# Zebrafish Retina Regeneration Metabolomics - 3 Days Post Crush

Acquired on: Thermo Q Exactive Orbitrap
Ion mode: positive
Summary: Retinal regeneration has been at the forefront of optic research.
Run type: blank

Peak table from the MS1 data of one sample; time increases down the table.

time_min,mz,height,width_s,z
1.77,137.107,5.9e4,7,-
1.77,218.982,4.7e4,80,-
1.77,240.092,4.1e4,17,-
1.77,135.117,4.1e4,49,-
1.77,399.250,4.1e4,51,-
1.77,113.096,3.6e4,19,-
1.77,140.107,3.2e4,23,-
1.77,103.087,3.0e4,7,-
1.79,153.091,6.7e4,14,-
1.79,190.987,3.8e4,28,-
1.79,332.933,3.7e4,14,-
1.79,209.190,3.4e4,10,-
1.79,193.011,3.4e4,13,-
1.81,282.949,4.7e4,22,-
1.81,181.158,3.6e4,8,-
1.83,215.164,4.5e4,47,-
1.83,164.007,3.3e4,18,-
1.84,211.991,3.5e4,8,-
1.84,249.184,3.4e4,9,-
1.84,115.131,3.2e4,16,-
1.86,137.107,5.6e4,5,-
1.86,384.346,3.6e4,30,-
1.86,80.050,3.5e4,37,-
1.90,94.065,4.3e4,121,-
1.90,237.184,4.0e4,6,-
1.90,212.149,2.9e4,13,-
1.91,137.107,7.3e4,9,-
1.91,195.138,4.1e4,83,-
1.91,179.063,4.1e4,12,-
1.91,241.973,3.0e4,12,-
1.93,154.086,3.9e4,10,-
1.93,158.087,3.1e4,10,-
1.93,194.883,3.1e4,10,-
1.95,215.990,8.0e4,12,-
1.95,141.983,4.6e4,120,-
1.97,160.973,4.4e4,96,-
1.97,116.972,4.4e4,92,-
1.97,161.947,4.2e4,108,-
1.97,133.927,3.7e4,10,-
1.97,138.906,3.6e4,15,-
1.97,224.149,3.1e4,9,-
1.98,376.305,3.2e4,6,-
2.02,139.048,4.6e4,94,-
2.02,392.227,4.1e4,58,-
2.02,212.015,3.8e4,23,-
2.02,281.842,3.6e4,21,-
2.02,624.235,3.6e4,10,-
2.02,88.022,3.5e4,29,-
2.04,137.115,5.2e4,87,-
2.04,211.991,3.7e4,13,-
2.04,283.839,3.0e4,7,-
2.05,176.988,5.0e4,143,-
2.05,277.191,2.9e4,13,-
2.07,189.970,4.5e4,95,-
2.07,200.946,3.6e4,13,-
2.07,253.216,3.1e4,8,-
2.07,200.183,3.1e4,9,-
2.09,438.378,4.5e4,83,-
2.09,139.075,4.2e4,119,-
2.09,210.133,3.8e4,21,-
2.09,156.102,2.9e4,9,-
2.12,137.107,7.2e4,14,-
2.12,160.970,4.1e4,110,-
2.12,162.112,3.3e4,13,-
2.12,223.063,3.1e4,15,-
2.14,193.107,3.8e4,16,-
2.14,271.972,3.6e4,8,-
2.14,164.128,3.2e4,12,-
2.16,115.131,3.6e4,19,-
2.16,194.009,3.4e4,8,-
2.17,191.127,4.4e4,66,-
2.17,125.032,3.9e4,74,-
2.17,96.922,3.8e4,20,-
2.17,197.117,3.6e4,22,-
2.17,332.933,3.2e4,9,-
2.19,153.091,6.7e4,22,-
2.19,233.913,4.5e4,43,-
2.19,262.164,3.8e4,50,-
2.19,172.141,3.6e4,24,-
2.21,167.922,4.4e4,117,-
2.23,526.430,3.9e4,22,-
2.23,478.864,3.5e4,14,-
2.24,190.943,4.9e4,83,-
2.24,249.184,3.6e4,27,-
2.26,154.086,3.5e4,16,-
2.26,156.113,3.4e4,22,-
2.26,140.107,3.1e4,9,-
2.26,291.961,3.0e4,7,-
2.28,148.112,7.6e4,85,-
2.28,151.123,4.6e4,6,-
2.28,133.101,4.1e4,19,-
2.28,348.928,3.8e4,22,-
2.28,179.063,3.7e4,24,-
2.28,141.138,3.2e4,23,-
2.28,210.170,3.1e4,9,-
2.30,214.965,4.9e4,118,-
2.30,148.095,3.8e4,48,-
2.30,158.087,3.5e4,8,-
2.30,198.127,3.4e4,16,-
2.30,123.080,3.2e4,15,-
2.35,193.158,4.0e4,122,-
2.35,283.839,4.0e4,12,-
2.35,237.184,3.7e4,17,-
2.35,199.096,3.6e4,9,-
2.35,71.086,3.6e4,19,-
2.35,161.096,3.3e4,15,-
2.37,137.107,7.4e4,14,-
2.37,384.346,3.8e4,19,-
2.37,69.070,3.7e4,26,-
2.37,210.133,3.6e4,12,-
2.37,209.818,3.6e4,17,-
2.37,271.972,3.2e4,6,-
2.37,150.091,3.1e4,9,-
2.38,482.404,4.1e4,61,-
2.38,194.883,3.7e4,19,-
2.40,151.131,7.3e4,87,-
2.40,209.190,3.4e4,26,-
2.40,128.071,3.2e4,6,-
2.42,225.184,4.0e4,40,-
2.44,165.146,6.2e4,87,-
2.44,327.897,4.8e4,140,-
2.44,113.096,4.0e4,44,-
2.44,526.430,3.3e4,13,-
2.44,91.114,3.2e4,14,-
2.44,194.009,3.2e4,6,-
2.45,199.994,4.2e4,192,-
2.45,200.946,4.0e4,98,-
2.45,150.076,3.2e4,10,-
2.47,308.861,4.4e4,37,-
2.47,176.952,3.0e4,12,-
2.49,145.122,3.6e4,12,-
2.49,172.141,3.5e4,14,-
2.49,97.076,3.5e4,21,-
2.51,88.022,4.6e4,8,-
2.51,399.250,4.3e4,74,-
2.51,202.143,3.5e4,12,-
2.51,151.123,3.1e4,6,-
2.52,394.352,4.4e4,126,-
2.54,271.972,4.0e4,9,-
2.54,229.023,3.8e4,24,-
2.54,71.086,3.4e4,15,-
2.54,214.252,3.2e4,7,-
2.56,240.967,3.3e4,8,-
2.58,172.096,4.0e4,16,-
2.58,114.111,3.2e4,14,-
2.59,210.133,2.9e4,15,-
2.61,174.988,3.4e4,5,-
2.61,162.112,3.3e4,7,-
2.65,194.883,3.8e4,10,-
2.65,281.842,3.6e4,13,-
2.65,91.114,2.6e4,6,-
2.66,135.117,3.9e4,22,-
2.68,137.107,5.4e4,10,-
2.68,255.003,3.1e4,23,-
2.68,75.056,3.0e4,30,-
2.70,180.159,3.4e4,13,-
2.70,210.170,3.0e4,17,-
2.70,624.235,3.0e4,10,-
2.72,283.839,3.6e4,31,-
2.72,198.862,3.3e4,15,-
2.73,277.190,6.3e4,27,-
2.73,160.970,3.4e4,5,-
2.73,227.164,3.4e4,10,-
2.73,235.912,3.4e4,10,-
2.73,200.200,2.7e4,5,-
2.75,153.091,6.2e4,59,-
2.75,172.096,5.0e4,20,-
2.75,179.063,3.7e4,38,-
2.75,133.982,3.1e4,14,-
2.77,164.967,5.9e4,57,-
2.77,213.148,3.9e4,12,-
2.79,205.993,6.8e4,50,-
2.79,211.996,3.3e4,10,-
2.80,193.011,3.3e4,7,-
2.82,283.174,4.4e4,43,-
2.82,153.138,4.2e4,86,-
2.82,388.253,3.7e4,15,-
2.84,392.227,4.1e4,15,-
2.84,237.184,3.6e4,63,-
2.84,253.216,3.1e4,8,-
2.86,233.914,4.9e4,27,-
2.86,172.141,3.1e4,35,-
2.86,161.165,3.0e4,15,-
2.86,162.058,2.9e4,29,-
2.87,235.912,4.9e4,12,-
2.87,140.107,3.2e4,18,-
2.89,69.070,3.6e4,45,-
2.91,213.148,4.3e4,69,-
2.91,225.184,3.7e4,60,-
2.91,123.080,3.5e4,35,-
2.91,251.200,3.0e4,17,-
2.91,128.071,2.8e4,17,-
2.91,161.947,2.6e4,13,-
2.93,199.096,4.2e4,10,-
2.93,438.378,3.1e4,27,-
2.96,199.095,3.9e4,82,-
2.96,133.101,3.8e4,51,-
2.98,156.113,4.4e4,64,-
2.98,116.948,3.5e4,9,-
2.98,157.133,2.9e4,8,-
2.98,152.938,2.7e4,8,-
2.99,288.224,3.1e4,6,-
2.99,250.201,3.1e4,22,-
3.01,235.911,5.0e4,40,-
3.01,223.063,4.1e4,28,-
3.01,197.117,3.9e4,34,-
3.01,122.060,3.5e4,206,-
3.03,176.988,4.1e4,23,-
3.03,190.050,3.3e4,9,-
3.03,71.086,3.0e4,25,-
3.05,115.131,3.3e4,83,-
3.06,156.149,3.7e4,47,-
3.06,337.146,3.5e4,25,-
3.08,154.122,3.5e4,77,-
3.08,165.091,3.3e4,111,-
3.08,159.101,2.8e4,7,-
3.10,199.995,4.0e4,25,-
3.10,202.143,3.3e4,64,-
3.12,257.303,4.8e4,118,-
3.12,161.096,4.1e4,124,-
3.12,224.149,2.5e4,6,-
3.13,247.884,3.6e4,24,-
3.13,80.050,3.5e4,31,-
3.13,208.044,3.1e4,12,-
3.15,233.914,5.2e4,9,-
3.17,255.003,2.8e4,13,-
3.17,281.842,2.6e4,9,-
3.19,183.080,2.9e4,22,-
3.20,371.100,3.1e4,28,-
3.20,116.948,3.1e4,6,-
3.20,167.143,3.0e4,15,-
3.20,371.315,2.6e4,10,-
3.20,182.036,2.5e4,7,-
3.22,209.818,5.4e4,84,-
3.22,137.107,4.7e4,6,-
3.22,318.263,3.9e4,14,-
3.22,130.097,3.3e4,30,-
3.22,155.154,3.0e4,14,-
3.22,241.978,2.9e4,21,-
3.22,219.030,2.8e4,7,-
3.24,233.914,4.8e4,6,-
3.24,227.125,2.9e4,10,-
3.26,194.883,5.6e4,67,-
3.26,75.056,3.1e4,8,-
3.27,190.050,2.8e4,22,-
3.31,211.815,5.6e4,70,-
3.31,253.216,3.2e4,31,-
3.31,306.300,3.0e4,9,-
3.33,221.153,4.5e4,228,-
3.33,144.102,3.2e4,16,-
3.33,277.077,2.9e4,12,-
3.36,137.106,3.6e4,25,-
3.36,209.189,2.8e4,13,-
3.36,283.174,2.7e4,8,-
3.38,241.203,4.8e4,6,-
3.38,152.938,2.8e4,9,-
3.38,217.112,2.7e4,10,-
3.38,108.045,2.6e4,4,-
3.40,195.138,3.3e4,24,-
3.40,113.096,3.1e4,12,-
3.40,174.953,3.1e4,25,-
3.40,337.146,2.5e4,14,-
3.41,97.065,2.7e4,9,-
3.41,204.917,2.6e4,24,-
3.41,85.102,2.5e4,8,-
3.41,227.125,2.3e4,6,-
3.43,176.988,3.3e4,40,-
3.43,114.111,2.6e4,15,-
3.45,127.075,4.5e4,73,-
3.47,168.149,4.7e4,69,-
3.47,172.141,2.8e4,5,-
3.47,247.884,2.7e4,13,-
3.47,165.051,2.6e4,14,-
3.50,96.922,3.0e4,13,-
3.50,163.907,2.8e4,7,-
3.50,624.235,2.2e4,7,-
3.52,116.948,2.7e4,14,-
3.52,128.071,2.5e4,6,-
3.54,233.863,4.0e4,47,-
3.55,269.774,3.4e4,49,-
3.57,179.063,3.2e4,38,-
3.57,174.112,3.1e4,9,-
3.57,75.056,3.0e4,13,-
3.57,352.914,2.8e4,13,-
3.57,223.063,2.4e4,14,-
3.59,241.973,3.6e4,89,-
3.59,204.917,2.9e4,15,-
3.59,140.107,2.5e4,20,-
3.61,403.304,2.6e4,10,-
3.62,114.094,4.1e4,6,-
3.62,118.094,3.4e4,50,-
3.62,241.978,2.9e4,10,-
3.62,254.909,2.8e4,7,-
3.64,160.973,2.8e4,7,-
3.64,140.903,2.8e4,8,-
3.64,172.141,2.8e4,9,-
3.64,162.058,2.4e4,6,-
3.66,130.097,4.1e4,16,-
3.66,198.862,3.3e4,55,-
3.68,128.118,3.5e4,22,-
3.68,172.988,3.3e4,25,-
3.68,255.003,3.2e4,20,-
3.69,216.931,6.6e4,69,-
3.69,315.866,4.5e4,51,-
3.69,283.263,2.6e4,7,-
3.69,158.129,2.6e4,12,-
3.69,199.995,2.5e4,8,-
3.75,242.847,3.2e4,22,-
3.75,177.007,2.7e4,14,-
3.76,201.159,4.6e4,12,-
3.76,160.970,3.3e4,23,-
3.76,254.937,2.8e4,13,-
3.76,167.143,2.7e4,18,-
3.80,154.134,3.8e4,54,-
3.80,249.184,3.7e4,103,-
3.80,299.924,2.9e4,4,-
3.80,327.077,2.4e4,14,-
3.81,196.865,4.3e4,49,-
3.81,141.983,3.1e4,14,-
3.81,150.076,3.0e4,18,-
3.81,116.948,2.9e4,22,-
3.83,115.087,3.6e4,73,-
3.83,162.058,2.9e4,7,-
3.83,215.125,2.7e4,9,-
3.85,154.946,5.8e4,40,-
3.85,138.906,4.4e4,74,-
3.85,172.106,3.3e4,20,-
3.85,219.113,2.6e4,6,-
3.87,220.909,3.7e4,31,-
3.87,193.107,2.3e4,10,-
3.88,225.159,8.0e4,5,-
3.88,305.942,5.5e4,24,-
3.88,127.075,4.2e4,8,-
3.88,215.012,3.9e4,12,-
3.88,94.065,3.5e4,66,-
3.88,336.861,3.1e4,22,-
3.90,140.991,6.3e4,10,-
3.90,225.010,5.6e4,5,-
3.90,182.031,5.5e4,17,-
3.90,595.931,4.3e4,8,-
3.90,258.999,4.0e4,4,-
3.90,88.022,3.7e4,160,-
3.92,193.011,7.7e4,9,-
3.92,223.010,6.2e4,4,-
3.92,337.146,5.3e4,20,-
3.92,255.003,4.9e4,5,-
3.92,198.055,4.3e4,4,-
3.92,179.995,3.2e4,10,-
3.92,198.185,2.7e4,8,-
3.92,116.082,2.6e4,9,-
3.94,339.910,6.4e4,48,-
3.95,371.101,3.1e4,8,-
3.97,216.060,7.1e4,4,-
3.97,209.190,3.0e4,8,-
3.99,115.087,7.3e4,12,-
3.99,198.004,6.8e4,5,-
3.99,165.051,6.3e4,6,-
3.99,105.996,5.7e4,156,-
3.99,204.993,3.7e4,5,-
3.99,116.972,3.5e4,5,-
3.99,571.931,3.2e4,5,-
4.01,184.889,7.7e4,7,-
4.01,198.989,7.5e4,6,-
4.01,189.019,6.8e4,8,-
4.01,282.949,6.4e4,6,-
4.01,210.898,6.0e4,4,-
4.01,114.983,5.4e4,8,-
4.01,185.958,5.3e4,4,-
4.01,254.937,5.2e4,4,-
4.01,302.939,5.0e4,8,-
4.01,335.874,4.7e4,4,-
4.01,156.977,4.5e4,6,-
4.01,241.973,4.4e4,5,-
4.01,164.967,3.9e4,4,-
4.01,226.987,3.7e4,4,-
4.01,360.905,3.2e4,4,-
4.02,111.922,7.5e4,5,-
4.02,555.889,7.1e4,46,-
4.02,199.039,4.6e4,31,-
4.02,438.883,4.6e4,7,-
4.02,535.883,3.9e4,30,-
4.02,172.141,3.7e4,18,-
4.02,126.103,3.0e4,10,-
4.02,133.101,2.8e4,21,-
4.02,552.909,2.7e4,10,-
4.04,258.962,5.3e4,7,-
4.04,142.086,3.8e4,5,-
4.06,202.143,4.7e4,25,-
4.06,98.072,4.7e4,60,-
4.06,168.113,4.5e4,10,-
4.06,182.129,4.4e4,9,-
4.06,407.115,4.2e4,6,-
4.06,125.071,4.0e4,29,-
4.06,263.055,3.8e4,24,-
4.06,144.113,3.8e4,25,-
4.06,205.003,3.4e4,35,-
4.06,131.081,3.3e4,46,-
4.06,204.019,3.3e4,53,-
4.06,240.092,3.2e4,21,-
4.06,202.180,2.9e4,6,-
